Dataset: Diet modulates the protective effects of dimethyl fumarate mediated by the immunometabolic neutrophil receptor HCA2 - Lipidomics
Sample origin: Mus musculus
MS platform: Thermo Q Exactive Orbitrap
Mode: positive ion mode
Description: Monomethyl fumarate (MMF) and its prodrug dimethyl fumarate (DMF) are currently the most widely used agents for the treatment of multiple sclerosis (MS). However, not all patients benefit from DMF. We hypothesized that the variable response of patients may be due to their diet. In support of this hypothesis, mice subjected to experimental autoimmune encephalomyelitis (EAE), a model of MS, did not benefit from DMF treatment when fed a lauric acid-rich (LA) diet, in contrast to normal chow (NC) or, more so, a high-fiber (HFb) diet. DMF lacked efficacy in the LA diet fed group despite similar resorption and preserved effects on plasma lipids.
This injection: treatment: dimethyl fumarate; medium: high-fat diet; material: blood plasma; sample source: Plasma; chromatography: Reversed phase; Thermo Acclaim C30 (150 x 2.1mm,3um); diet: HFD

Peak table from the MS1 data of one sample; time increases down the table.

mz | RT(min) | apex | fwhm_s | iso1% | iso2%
521.4572 | 17.71 | 5.0e5 | 9 | 34 | -
731.5594 | 17.71 | 3.5e5 | 9 | 43 | -
836.6527 | 17.71 | 3.2e5 | 10 | - | -
628.3748 | 17.74 | 7.7e5 | 12 | 42 | 9
965.8066 | 17.74 | 5.2e5 | 15 | 60 | 20
631.5635 | 17.77 | 2.5e6 | 11 | 40 | 8
605.5480 | 17.77 | 1.7e6 | 10 | 42 | 8
817.6315 | 17.77 | 6.9e5 | 11 | 53 | 15
608.6339 | 17.77 | 6.8e5 | 10 | 41 | -
812.6767 | 17.77 | 6.6e5 | 11 | - | -
660.6262 | 17.77 | 6.5e5 | 11 | 43 | -
813.6837 | 17.77 | 5.7e5 | 18 | 34 | -
638.6445 | 17.77 | 4.7e5 | 11 | 48 | -
1128.3165 | 17.77 | 4.3e5 | 10 | 112 | 108
630.6160 | 17.77 | 3.5e5 | 10 | - | -
591.5710 | 17.82 | 4.1e5 | 11 | 38 | -
788.6536 | 17.82 | 3.9e5 | 13 | 53 | 13
626.6083 | 17.82 | 3.4e5 | 11 | 47 | -
681.5793 | 17.82 | 2.3e5 | 11 | 50 | -
1324.1593 | 17.82 | 2.2e5 | 9 | 92 | -
1028.8043 | 17.82 | 2.0e5 | 14 | 65 | -
519.4405 | 17.84 | 6.1e6 | 10 | 37 | -
757.5735 | 17.84 | 2.9e6 | 10 | - | -
1460.2113 | 17.84 | 1.5e6 | 7 | 103 | 53
439.3776 | 17.84 | 1.2e6 | 10 | 32 | -
777.6715 | 17.84 | 4.8e5 | 11 | - | -
804.6830 | 17.84 | 4.7e5 | 24 | 55 | 23
778.6657 | 17.84 | 4.3e5 | 11 | 49 | -
1350.1710 | 17.84 | 2.8e5 | 7 | 110 | -
765.6784 | 17.84 | 2.8e5 | 11 | - | -
547.4715 | 17.87 | 3.3e5 | 9 | 36 | -
1391.2371 | 17.94 | 2.4e6 | 9 | 92 | 46
830.6978 | 17.94 | 1.6e6 | 25 | 56 | 17
683.5940 | 17.94 | 1.1e6 | 10 | 41 | -
838.6676 | 17.94 | 4.0e5 | 8 | 60 | 27
678.6383 | 17.94 | 3.5e5 | 9 | 35 | -
852.6812 | 17.94 | 2.4e5 | 27 | - | -
643.6012 | 17.94 | 2.3e5 | 10 | 54 | -
884.7079 | 17.94 | 2.3e5 | 18 | 62 | -
650.6439 | 17.96 | 9.8e6 | 11 | 47 | 11
1322.2631 | 17.96 | 4.6e6 | 9 | 94 | 47
614.6227 | 17.96 | 2.2e6 | 11 | 49 | 14
880.7144 | 17.96 | 1.6e6 | 19 | 58 | 37
688.5993 | 17.96 | 7.2e5 | 11 | 51 | -
709.6940 | 17.96 | 3.9e5 | 9 | - | -
602.6226 | 17.96 | 3.5e5 | 11 | 41 | -
1333.2311 | 17.96 | 3.3e5 | 7 | 94 | -
708.6971 | 17.96 | 3.0e5 | 9 | - | -
740.6132 | 17.96 | 2.8e5 | 11 | - | -
367.3351 | 17.96 | 2.5e5 | 9 | - | -
944.5771 | 17.96 | 2.0e5 | 8 | - | -
1417.2515 | 18.00 | 6.6e5 | 8 | 104 | 54
762.6596 | 18.02 | 3.5e6 | 10 | 49 | 16
767.6150 | 18.02 | 3.4e6 | 10 | 48 | 14
921.7502 | 18.02 | 1.7e6 | 47 | 59 | 25
601.5183 | 18.02 | 6.5e5 | 12 | 39 | -
575.5028 | 18.02 | 3.4e5 | 12 | 41 | -
735.5682 | 18.02 | 2.5e5 | 18 | - | -
913.6876 | 18.02 | 2.3e5 | 19 | 59 | -
917.7195 | 18.04 | 1.6e6 | 16 | 61 | -
895.7359 | 18.04 | 1.4e6 | 16 | 59 | -
1443.2677 | 18.04 | 1.3e6 | 8 | 108 | 51
838.6930 | 18.04 | 6.7e5 | 20 | 59 | 14
891.7035 | 18.04 | 5.9e5 | 18 | 62 | -
913.7682 | 18.04 | 4.6e5 | 16 | - | -
1307.2152 | 18.04 | 3.6e5 | 14 | 84 | 59
869.7198 | 18.04 | 3.4e5 | 23 | 77 | -
887.6725 | 18.04 | 2.7e5 | 12 | 35 | -
886.7495 | 18.04 | 2.6e5 | 14 | 62 | -
812.6531 | 18.04 | 2.3e5 | 8 | - | -
657.5787 | 18.07 | 3.2e6 | 10 | 47 | 9
599.5028 | 18.07 | 1.8e6 | 8 | 43 | -
491.4090 | 18.07 | 1.3e6 | 8 | 33 | -
771.6494 | 18.07 | 8.6e5 | 10 | 58 | 14
652.6236 | 18.07 | 7.6e5 | 8 | 47 | -
843.6467 | 18.07 | 6.4e5 | 20 | 46 | -
617.5862 | 18.07 | 6.2e5 | 8 | 51 | -
817.6043 | 18.07 | 3.4e5 | 10 | 52 | -
737.5747 | 18.07 | 2.0e5 | 10 | 45 | -
635.5977 | 18.07 | 2.0e5 | 10 | 42 | -
809.6059 | 18.11 | 1.7e6 | 10 | - | -
846.6945 | 18.11 | 1.3e6 | 18 | 58 | 17
699.5945 | 18.11 | 7.8e5 | 10 | 52 | 13
843.7320 | 18.11 | 6.8e5 | 17 | 52 | 18
721.5771 | 18.11 | 6.5e5 | 9 | 53 | -
1564.2726 | 18.11 | 3.8e5 | 7 | 119 | 62
960.7644 | 18.11 | 3.1e5 | 18 | 67 | -
814.6679 | 18.11 | 2.0e5 | 9 | - | -
711.5687 | 18.13 | 1.8e6 | 19 | 50 | 13
867.6470 | 18.13 | 2.5e5 | 10 | 25 | -
1128.8566 | 18.13 | 2.1e5 | 15 | 82 | -
872.7099 | 18.16 | 1.7e6 | 22 | 56 | 18
707.5945 | 18.16 | 2.6e5 | 10 | 49 | -
1068.3504 | 18.22 | 1.1e6 | 9 | 104 | 103
856.7148 | 18.25 | 9.2e5 | 24 | 54 | 24
1014.7879 | 18.25 | 3.6e5 | 17 | 64 | -
956.8046 | 18.25 | 2.0e5 | 11 | 46 | -
1036.7688 | 18.25 | 2.0e5 | 15 | 69 | -
919.7357 | 18.27 | 2.2e6 | 18 | 58 | -
914.7807 | 18.27 | 1.8e6 | 20 | 62 | -
1203.3359 | 18.27 | 5.7e5 | 11 | 102 | 67
1202.3354 | 18.27 | 4.4e5 | 11 | - | -
889.7678 | 18.27 | 3.7e5 | 20 | - | -
914.7240 | 18.31 | 1.0e6 | 12 | 60 | -
919.6792 | 18.31 | 9.5e5 | 12 | 68 | -
955.6788 | 18.31 | 3.4e5 | 12 | 60 | 22
939.7040 | 18.33 | 2.6e6 | 12 | 62 | 23
934.7493 | 18.33 | 2.6e6 | 12 | 62 | 23
674.6417 | 18.33 | 1.4e6 | 11 | 49 | 11
819.6468 | 18.33 | 1.4e6 | 14 | 65 | -
755.6160 | 18.33 | 1.9e5 | 19 | 59 | -
814.6921 | 18.36 | 2.0e6 | 13 | - | -
652.6597 | 18.36 | 1.4e6 | 11 | 42 | 9
846.7303 | 18.36 | 9.4e5 | 9 | 69 | 16
888.7647 | 18.36 | 6.2e5 | 18 | - | -
890.7777 | 18.36 | 4.9e5 | 21 | 43 | -
806.7381 | 18.36 | 3.9e5 | 9 | 71 | -
622.6492 | 18.36 | 3.7e5 | 11 | 53 | -
634.6490 | 18.36 | 2.3e5 | 11 | 60 | -
1104.8578 | 18.36 | 2.1e5 | 15 | 60 | -
824.7479 | 18.36 | 2.0e5 | 9 | - | -
864.7068 | 18.39 | 5.3e6 | 11 | 58 | 23
869.6624 | 18.39 | 4.0e6 | 16 | 55 | 20
833.5828 | 18.39 | 3.3e6 | 9 | 57 | 23
1612.2307 | 18.39 | 2.3e6 | 9 | 128 | 72
854.6758 | 18.39 | 1.8e6 | 11 | 58 | 13
840.6831 | 18.39 | 1.3e6 | 9 | 63 | 22
853.6808 | 18.39 | 9.7e5 | 11 | - | -
881.7587 | 18.39 | 8.0e5 | 17 | 55 | -
713.5491 | 18.39 | 7.9e5 | 9 | 57 | 15
777.6175 | 18.39 | 7.0e5 | 9 | 66 | -
645.4869 | 18.39 | 6.0e5 | 9 | 35 | -
885.6364 | 18.39 | 5.2e5 | 16 | 59 | 27
855.7415 | 18.39 | 4.1e5 | 15 | 54 | -
671.5027 | 18.39 | 3.8e5 | 9 | 65 | -
659.5027 | 18.39 | 3.7e5 | 9 | 45 | -
603.4400 | 18.39 | 3.7e5 | 9 | 55 | -
763.6023 | 18.39 | 3.1e5 | 9 | 54 | -
739.5651 | 18.39 | 3.0e5 | 9 | 54 | -
699.5339 | 18.39 | 2.8e5 | 9 | - | -
1664.2812 | 18.39 | 2.7e5 | 9 | 125 | 82
535.3776 | 18.39 | 2.6e5 | 9 | - | -
750.6603 | 18.39 | 2.6e5 | 13 | 53 | -
577.4244 | 18.39 | 2.6e5 | 9 | - | -
1607.2747 | 18.39 | 2.4e5 | 7 | 119 | 80
1469.2625 | 18.39 | 2.4e5 | 7 | 105 | -
938.7234 | 18.39 | 2.4e5 | 11 | - | -
599.5544 | 18.39 | 2.3e5 | 9 | - | -
727.5654 | 18.39 | 2.0e5 | 7 | 64 | -
591.4398 | 18.39 | 1.9e5 | 9 | - | -
888.7071 | 18.42 | 6.4e5 | 13 | 56 | -
893.6624 | 18.42 | 6.2e5 | 14 | 42 | -
986.7797 | 18.42 | 6.0e5 | 16 | 75 | 31
941.8043 | 18.42 | 4.4e5 | 14 | 80 | 33
906.7291 | 18.42 | 2.4e5 | 21 | 60 | -
519.4401 | 18.42 | 2.1e5 | 11 | - | -
967.8201 | 18.45 | 9.7e5 | 19 | 66 | 24
991.7369 | 18.45 | 3.8e5 | 16 | 75 | 37
781.6323 | 18.45 | 2.7e5 | 11 | 42 | -
776.6771 | 18.45 | 2.4e5 | 11 | 74 | -
898.7246 | 18.48 | 1.9e5 | 14 | 62 | -
686.6418 | 18.52 | 1.2e6 | 11 | 51 | 11
990.7891 | 18.52 | 7.4e5 | 11 | 77 | -
646.6493 | 18.52 | 6.6e5 | 11 | 51 | -
908.7348 | 18.52 | 5.9e5 | 12 | 59 | -
1012.7692 | 18.52 | 4.6e5 | 11 | 60 | -
913.6901 | 18.52 | 4.6e5 | 9 | 71 | -
664.6599 | 18.52 | 3.2e5 | 13 | 47 | -
1034.7531 | 18.52 | 3.0e5 | 14 | 66 | -
1016.8050 | 18.52 | 3.0e5 | 30 | - | -
687.5684 | 18.54 | 7.1e5 | 17 | 52 | 16
802.6926 | 18.54 | 3.7e5 | 12 | 46 | -
367.3354 | 18.54 | 2.3e5 | 12 | 32 | -
943.7348 | 18.54 | 2.2e5 | 24 | 66 | -
911.6523 | 18.58 | 1.9e6 | 10 | 59 | 22
709.5528 | 18.58 | 3.1e5 | 12 | 53 | -
807.6470 | 18.58 | 3.1e5 | 12 | 60 | -
822.7302 | 18.58 | 2.9e5 | 8 | 62 | -
931.7488 | 18.58 | 2.1e5 | 10 | - | -
966.7561 | 18.61 | 1.9e6 | 11 | 70 | 28
971.7094 | 18.61 | 1.8e6 | 11 | 67 | 21
910.7485 | 18.61 | 9.8e5 | 19 | 67 | -
915.7015 | 18.61 | 9.8e5 | 12 | - | -
988.8198 | 18.61 | 4.1e5 | 11 | 50 | -
945.6939 | 18.61 | 4.0e5 | 28 | 77 | -
932.7458 | 18.61 | 3.2e5 | 10 | 54 | -
987.6831 | 18.61 | 3.1e5 | 11 | 61 | -
1021.7243 | 18.61 | 2.6e5 | 11 | 70 | -
960.7650 | 18.65 | 6.3e5 | 14 | 66 | -
965.7199 | 18.65 | 5.7e5 | 12 | - | -
940.7400 | 18.65 | 5.0e5 | 14 | 58 | -
1617.3079 | 18.65 | 3.3e5 | 7 | - | -
993.8392 | 18.65 | 2.2e5 | 19 | - | -
812.6111 | 18.65 | 1.9e5 | 16 | - | -
717.5996 | 18.68 | 6.6e6 | 11 | 47 | 13
712.6444 | 18.68 | 5.8e6 | 11 | 50 | 13
521.4558 | 18.68 | 4.8e6 | 11 | 38 | 7
495.4401 | 18.68 | 1.9e6 | 11 | 36 | -
439.3773 | 18.68 | 1.1e6 | 11 | 34 | -
759.5905 | 18.68 | 1.1e6 | 11 | 57 | -
1142.3665 | 18.68 | 7.8e5 | 8 | 100 | 102
1464.2416 | 18.68 | 7.7e5 | 8 | 106 | -
1439.2296 | 18.68 | 6.9e5 | 6 | - | -
1566.2874 | 18.68 | 4.9e5 | 8 | 112 | -
733.5746 | 18.68 | 4.8e5 | 11 | 42 | -
779.6866 | 18.68 | 2.2e5 | 11 | - | -
1540.2729 | 18.68 | 2.1e5 | 8 | 129 | -
780.6809 | 18.68 | 2.0e5 | 11 | - | -
1616.3028 | 18.68 | 1.9e5 | 8 | - | -
845.6617 | 18.72 | 1.2e7 | 10 | 58 | 18
861.6356 | 18.72 | 1.4e6 | 10 | 57 | 23
685.5519 | 18.72 | 8.2e5 | 10 | 54 | -
1277.3525 | 18.72 | 6.5e5 | 10 | 107 | 78
914.7224 | 18.72 | 5.4e5 | 14 | - | -
1276.3522 | 18.72 | 4.9e5 | 10 | - | -
823.6806 | 18.72 | 4.2e5 | 14 | 63 | -
919.6781 | 18.72 | 4.1e5 | 15 | 83 | -
992.8018 | 18.72 | 2.9e5 | 24 | - | -
685.6097 | 18.75 | 8.9e5 | 9 | 46 | -
923.7637 | 18.75 | 8.6e5 | 32 | 62 | 29
897.7499 | 18.75 | 7.6e5 | 21 | 53 | 22
919.8113 | 18.75 | 2.5e5 | 30 | - | -
737.5837 | 18.75 | 2.2e5 | 20 | 71 | -
701.6056 | 18.75 | 2.2e5 | 15 | - | -
892.7949 | 18.75 | 2.2e5 | 15 | - | -
831.6247 | 18.75 | 2.1e5 | 7 | - | -
680.6537 | 18.75 | 2.1e5 | 9 | - | -
645.6169 | 18.75 | 2.0e5 | 9 | - | -
430.9133 | 18.75 | 2.0e5 | 138 | - | -
871.7338 | 18.78 | 2.4e5 | 18 | - | -
1038.7844 | 18.78 | 2.0e5 | 31 | 56 | -
884.7332 | 18.81 | 6.4e5 | 14 | 61 | -
889.6893 | 18.81 | 4.9e5 | 10 | - | -
805.7014 | 18.81 | 4.1e5 | 11 | - | -
1490.2559 | 18.81 | 4.0e5 | 8 | 99 | 58
1592.3021 | 18.81 | 3.4e5 | 9 | 103 | -
863.6727 | 18.81 | 3.3e5 | 10 | - | -
1017.8070 | 18.81 | 2.3e5 | 16 | - | -
547.4706 | 18.84 | 3.1e6 | 13 | 38 | 8
785.6043 | 18.84 | 2.2e6 | 10 | - | -
467.4081 | 18.84 | 1.8e6 | 13 | 34 | -
636.6635 | 18.84 | 1.2e6 | 11 | 42 | -
1516.2717 | 18.84 | 1.2e6 | 8 | 113 | 72
806.6951 | 18.84 | 4.0e5 | 8 | 57 | -
658.6455 | 18.84 | 4.0e5 | 8 | - | -
1380.2231 | 18.84 | 2.8e5 | 14 | 125 | 71
577.5169 | 18.84 | 2.8e5 | 35 | 41 | -
747.6487 | 18.84 | 2.1e5 | 8 | 58 | -
921.6927 | 18.87 | 4.2e6 | 28 | 69 | -
659.5932 | 18.87 | 2.2e6 | 17 | 48 | 11
963.6804 | 18.87 | 2.2e6 | 11 | 72 | 28
633.5775 | 18.87 | 2.1e6 | 11 | 41 | -
811.6204 | 18.87 | 1.9e6 | 9 | 49 | 24
493.4237 | 18.87 | 1.8e6 | 11 | 35 | -
1542.2860 | 18.87 | 1.7e6 | 11 | 117 | 54
602.5204 | 18.87 | 1.2e6 | 14 | - | -
1013.6966 | 18.87 | 9.9e5 | 9 | - | -
1694.3478 | 18.87 | 7.8e5 | 6 | 131 | -
909.6921 | 18.87 | 7.7e5 | 11 | 57 | -
619.6002 | 18.87 | 7.4e5 | 14 | 36 | -
887.6500 | 18.87 | 7.2e5 | 13 | 67 | -
573.4860 | 18.87 | 7.1e5 | 13 | - | -
1406.2303 | 18.87 | 7.1e5 | 6 | 85 | 38
1644.3299 | 18.87 | 6.8e5 | 11 | 87 | -
773.6642 | 18.87 | 6.1e5 | 11 | 61 | -
654.6375 | 18.87 | 5.9e5 | 11 | - | -
937.6672 | 18.87 | 5.0e5 | 25 | 69 | -
831.7181 | 18.87 | 4.8e5 | 14 | - | -
593.5847 | 18.87 | 4.7e5 | 9 | - | -
1618.3177 | 18.87 | 4.3e5 | 8 | 123 | -
1771.3822 | 18.87 | 3.5e5 | 13 | - | -
628.6220 | 18.87 | 3.3e5 | 9 | - | -
1668.3320 | 18.87 | 2.9e5 | 8 | 68 | -
950.7866 | 18.87 | 2.3e5 | 9 | - | -
997.7223 | 18.91 | 8.2e6 | 11 | 73 | 28
871.6758 | 18.91 | 7.6e6 | 21 | 61 | -
916.7369 | 18.91 | 6.6e6 | 16 | 68 | -
491.4078 | 18.91 | 1.9e6 | 11 | 33 | -
575.5015 | 18.91 | 1.4e6 | 11 | 45 | -
904.7362 | 18.91 | 1.2e6 | 11 | 66 | 26
1720.3619 | 18.91 | 9.3e5 | 13 | 105 | -
984.7746 | 18.91 | 7.1e5 | 11 | 73 | -
1015.6971 | 18.91 | 4.6e5 | 11 | - | -
832.7126 | 18.91 | 4.5e5 | 27 | 50 | -
1432.2474 | 18.91 | 4.0e5 | 10 | 88 | -
983.7791 | 18.91 | 3.5e5 | 14 | - | -
759.5709 | 18.91 | 3.1e5 | 32 | - | -
569.4546 | 18.91 | 2.9e5 | 16 | - | -
1156.8839 | 18.91 | 2.6e5 | 29 | 91 | -
954.7524 | 18.91 | 2.5e5 | 11 | - | -
1594.3156 | 18.96 | 3.7e6 | 11 | 99 | 56
1746.3767 | 18.96 | 2.1e6 | 13 | 117 | 70
1568.3014 | 18.96 | 2.0e6 | 13 | 134 | 75
916.7931 | 18.96 | 1.5e6 | 34 | 62 | -
896.7391 | 18.96 | 5.9e5 | 15 | - | -
891.7800 | 18.96 | 5.6e5 | 34 | - | -
1796.3919 | 18.96 | 4.6e5 | 13 | 158 | -
934.7563 | 18.96 | 3.5e5 | 16 | - | -
711.6231 | 18.96 | 2.9e5 | 14 | - | -
595.4697 | 18.96 | 2.6e5 | 22 | - | -
617.5114 | 18.96 | 2.5e5 | 28 | - | -
338.3403 | 18.96 | 2.5e5 | 49 | - | -
700.6555 | 18.96 | 2.4e5 | 16 | - | -
837.6333 | 19.01 | 1.0e7 | 11 | 54 | 21
858.7254 | 19.01 | 3.8e6 | 13 | 45 | 17
1615.3762 | 19.01 | 3.1e6 | 13 | - | -
845.7386 | 19.01 | 3.0e6 | 11 | 36 | -
857.7311 | 19.01 | 2.9e6 | 11 | - | -
1696.3618 | 19.01 | 2.6e6 | 11 | 95 | 60
889.6481 | 19.01 | 1.7e6 | 11 | 61 | -
1670.3454 | 19.01 | 1.5e6 | 13 | 119 | 67
1025.6215 | 19.01 | 1.0e6 | 11 | - | -
1093.6101 | 19.01 | 9.0e5 | 11 | - | -
711.5663 | 19.01 | 5.0e5 | 10 | - | -
1018.8212 | 19.01 | 4.8e5 | 13 | 88 | -
875.7101 | 19.01 | 4.6e5 | 8 | - | -
1071.8800 | 19.01 | 3.7e5 | 15 | 64 | -
880.6228 | 19.01 | 2.4e5 | 11 | - | -
828.7035 | 19.01 | 2.0e5 | 24 | - | -
716.8781 | 19.01 | 1.9e5 | 74 | - | -
936.7623 | 19.05 | 2.8e6 | 15 | 61 | -
941.7177 | 19.05 | 1.5e6 | 13 | - | -
1646.3428 | 19.05 | 6.6e5 | 19 | 123 | 81
545.4545 | 19.05 | 3.9e5 | 26 | 51 | -
1042.8152 | 19.05 | 2.6e5 | 14 | - | -
1350.3676 | 19.10 | 6.0e5 | 9 | - | -
1354.3684 | 19.10 | 5.3e5 | 9 | - | -
1216.3828 | 19.10 | 5.3e5 | 9 | 106 | -
1220.3829 | 19.10 | 3.7e5 | 11 | - | -
1722.3787 | 19.13 | 3.6e6 | 9 | 108 | 75
1772.3939 | 19.13 | 1.4e6 | 9 | 154 | -
685.6080 | 19.13 | 4.4e5 | 6 | - | -
1726.3880 | 19.13 | 3.8e5 | 10 | - | -
726.6594 | 19.13 | 3.1e5 | 18 | - | -
671.5017 | 19.13 | 2.9e5 | 23 | - | -
852.8518 | 19.13 | 2.0e5 | 28 | - | -
939.6807 | 19.16 | 8.5e6 | 16 | 61 | 23
1824.4242 | 19.16 | 5.6e6 | 16 | 130 | -
1018.7810 | 19.16 | 5.5e6 | 8 | 70 | 29
989.6958 | 19.16 | 4.6e6 | 10 | 67 | 51
1874.4398 | 19.16 | 4.4e6 | 10 | 143 | -
901.7261 | 19.16 | 3.4e6 | 13 | 64 | 27
960.7738 | 19.16 | 3.2e6 | 16 | 54 | -
1023.7377 | 19.16 | 2.3e6 | 11 | 85 | -
959.7788 | 19.16 | 2.2e6 | 16 | - | -
930.7514 | 19.16 | 2.1e6 | 13 | 75 | -
1010.7891 | 19.16 | 1.7e6 | 10 | 65 | 22
621.4859 | 19.16 | 1.4e6 | 13 | 42 | -
1820.4711 | 19.16 | 1.2e6 | 11 | - | -
1924.4529 | 19.16 | 1.0e6 | 8 | 138 | 109
935.7063 | 19.16 | 8.7e5 | 13 | 59 | 25
919.6814 | 19.16 | 8.1e5 | 11 | - | -
1009.7945 | 19.16 | 7.5e5 | 13 | - | -
989.7977 | 19.16 | 6.8e5 | 29 | 49 | -
1132.8866 | 19.16 | 6.6e5 | 16 | 84 | 38
1819.4695 | 19.16 | 6.5e5 | 14 | - | -
1869.4847 | 19.16 | 6.0e5 | 8 | 142 | -
1127.6693 | 19.16 | 5.3e5 | 14 | 109 | -
1041.7110 | 19.16 | 5.2e5 | 10 | 99 | -
731.6140 | 19.16 | 4.3e5 | 16 | - | -
981.6657 | 19.16 | 3.2e5 | 11 | - | -
753.6769 | 19.16 | 3.0e5 | 16 | - | -
1263.6441 | 19.16 | 2.8e5 | 11 | - | -
949.7881 | 19.16 | 2.4e5 | 13 | - | -
883.7730 | 19.16 | 2.1e5 | 28 | - | -
1158.8973 | 19.16 | 2.0e5 | 31 | - | -
923.8044 | 19.20 | 5.1e5 | 11 | - | -
1848.4246 | 19.20 | 5.1e5 | 13 | 142 | -
1195.6570 | 19.20 | 4.1e5 | 11 | 86 | -
736.5706 | 19.20 | 3.5e5 | 14 | - | -
803.6349 | 19.20 | 2.6e5 | 9 | - | -
1794.4535 | 19.20 | 2.0e5 | 14 | - | -
1044.8331 | 19.23 | 3.8e5 | 26 | 62 | -
752.6730 | 19.23 | 2.9e5 | 16 | - | -
1331.6312 | 19.23 | 2.7e5 | 11 | 82 | -
310.3087 | 19.23 | 2.3e5 | 18 | - | -
1041.8043 | 19.23 | 2.0e5 | 18 | - | -
689.5815 | 19.23 | 2.0e5 | 16 | - | -
757.6295 | 19.23 | 1.9e5 | 13 | - | -
899.7663 | 19.23 | 1.9e5 | 16 | - | -
847.6762 | 19.26 | 7.7e6 | 34 | 58 | -
778.6897 | 19.26 | 2.4e6 | 11 | 47 | 11
804.7054 | 19.26 | 2.0e6 | 14 | 48 | -
1749.3972 | 19.26 | 1.7e6 | 27 | - | -
1798.4079 | 19.26 | 1.6e6 | 14 | 132 | -
962.7774 | 19.26 | 1.2e6 | 18 | 39 | -
913.6682 | 19.26 | 1.2e6 | 9 | 65 | -
783.6442 | 19.26 | 1.1e6 | 12 | 64 | -
809.6605 | 19.26 | 9.7e5 | 9 | 46 | -
572.4735 | 19.26 | 7.4e5 | 25 | - | -
863.6499 | 19.26 | 5.7e5 | 25 | - | -
687.5664 | 19.26 | 4.7e5 | 9 | - | -
850.6906 | 19.26 | 3.4e5 | 26 | - | -
1035.8434 | 19.26 | 2.5e5 | 13 | - | -
1685.3654 | 19.26 | 2.0e5 | 9 | - | -
982.6671 | 19.26 | 2.0e5 | 11 | - | -
1062.7829 | 19.26 | 1.9e5 | 18 | - | -
912.7637 | 19.31 | 2.9e6 | 14 | 61 | -
1774.4061 | 19.31 | 2.1e6 | 26 | 118 | -
886.7466 | 19.31 | 1.2e6 | 19 | 54 | -
